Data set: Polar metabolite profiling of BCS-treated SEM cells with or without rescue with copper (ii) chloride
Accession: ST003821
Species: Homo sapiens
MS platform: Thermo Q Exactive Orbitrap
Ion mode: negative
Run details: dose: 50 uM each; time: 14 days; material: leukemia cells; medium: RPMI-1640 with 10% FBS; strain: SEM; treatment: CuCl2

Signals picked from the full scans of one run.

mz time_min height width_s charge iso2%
247.046 9.97 1.2e6 11 1 -
473.081 9.97 1.0e6 12 1 8
123.999 9.97 9.9e5 15 - -
76.970 9.97 6.9e5 200 - -
261.062 9.97 4.2e5 11 - -
78.959 9.97 4.1e5 9 - -
203.056 9.97 3.0e5 9 - -
221.030 9.97 2.8e5 12 - -
412.064 9.97 2.6e5 12 - -
226.083 9.97 2.2e5 10 - -
260.071 9.97 2.1e5 7 - -
461.074 9.97 1.6e5 12 - -
74.991 9.97 1.6e5 37 - -
241.217 9.97 1.4e5 27 - -
197.977 9.97 1.4e5 9 - -
343.020 9.97 1.3e5 5 - -
252.022 9.97 1.2e5 3 - -
320.041 9.97 1.2e5 10 - -
341.110 9.97 1.2e5 9 - -
173.082 9.97 1.0e5 113 - -
697.055 9.99 1.3e5 12 - -
219.051 10.00 7.2e5 13 - -
153.990 10.00 2.4e5 13 - -
197.981 10.00 2.1e5 9 - -
676.076 10.00 2.0e5 9 1 -
261.073 10.00 1.8e5 9 - -
106.996 10.00 1.5e5 12 - -
371.020 10.00 1.1e5 9 - -
458.040 10.00 1.0e5 10 - -
381.047 10.02 6.9e5 24 - -
125.024 10.02 4.0e5 16 - -
717.068 10.02 1.7e5 13 - -
319.040 10.02 1.6e5 9 - -
201.113 10.02 1.1e5 404 - -
227.020 10.02 1.1e5 12 - -
382.080 10.04 2.5e5 24 - -
148.033 10.05 1.4e6 10 - -
425.003 10.05 3.7e5 18 - -
259.009 10.05 2.4e5 9 - -
586.993 10.05 2.3e5 28 - -
382.068 10.05 2.2e5 18 - -
191.010 10.05 2.1e5 10 - -
423.059 10.05 1.7e5 17 - -
166.015 10.05 1.5e5 179 - -
232.925 10.05 1.4e5 4 - -
319.031 10.05 1.3e5 9 - -
441.070 10.07 1.7e5 18 - -
383.064 10.07 7.4e5 18 1 -
83.014 10.07 5.7e5 22 - -
191.029 10.07 1.8e5 12 - -
231.015 10.07 1.6e5 12 - -
337.041 10.07 1.2e5 25 - -
259.022 10.07 1.2e5 10 - -
199.991 10.07 1.2e5 19 - -
99.009 10.10 1.6e6 13 - -
245.030 10.10 1.2e6 13 1 -
390.037 10.10 9.1e5 21 - -
443.014 10.10 3.9e5 18 1 -
294.994 10.10 3.2e5 29 - -
217.016 10.10 2.9e5 22 - -
147.036 10.10 1.9e5 12 - -
169.087 10.10 1.8e5 131 - -
566.114 10.10 1.6e5 14 1 -
225.041 10.10 1.5e5 8 - -
147.077 10.10 1.2e5 15 - -
426.057 10.12 1.7e6 16 - -
393.038 10.12 1.4e5 20 - -
85.029 10.12 1.6e6 21 - -
223.029 10.12 2.6e5 76 - -
364.070 10.12 1.9e5 22 - -
461.024 10.12 1.7e5 12 - -
158.127 10.12 1.6e5 102 - -
520.990 10.12 1.1e5 13 1 -
423.039 10.14 4.7e5 13 - -
428.057 10.15 9.9e5 16 1 -
133.014 10.15 4.0e5 12 - -
364.057 10.15 3.7e5 12 - -
441.049 10.15 3.5e5 12 - -
96.977 10.15 3.4e5 218 - -
405.029 10.15 2.8e5 14 - -
425.038 10.15 2.5e5 25 - -
584.125 10.15 2.4e5 12 - -
88.012 10.15 2.3e5 19 - -
343.030 10.15 2.3e5 15 1 -
281.029 10.15 1.8e5 28 - -
361.040 10.15 1.6e5 13 - -
487.021 10.15 1.2e5 17 - -
213.002 10.15 1.1e5 9 - -
173.026 10.15 1.1e5 10 - -
319.048 10.15 1.0e5 7 - -
323.029 10.17 1.1e5 9 - -
365.054 10.17 1.6e6 12 1 -
347.043 10.17 9.3e5 7 1 -
384.050 10.17 7.0e5 18 1 -
193.024 10.17 4.4e5 21 - -
73.029 10.17 3.4e5 28 - -
130.999 10.17 2.6e5 21 - -
371.047 10.17 2.5e5 21 - -
346.046 10.17 2.4e5 9 - -
389.057 10.17 2.3e5 11 - -
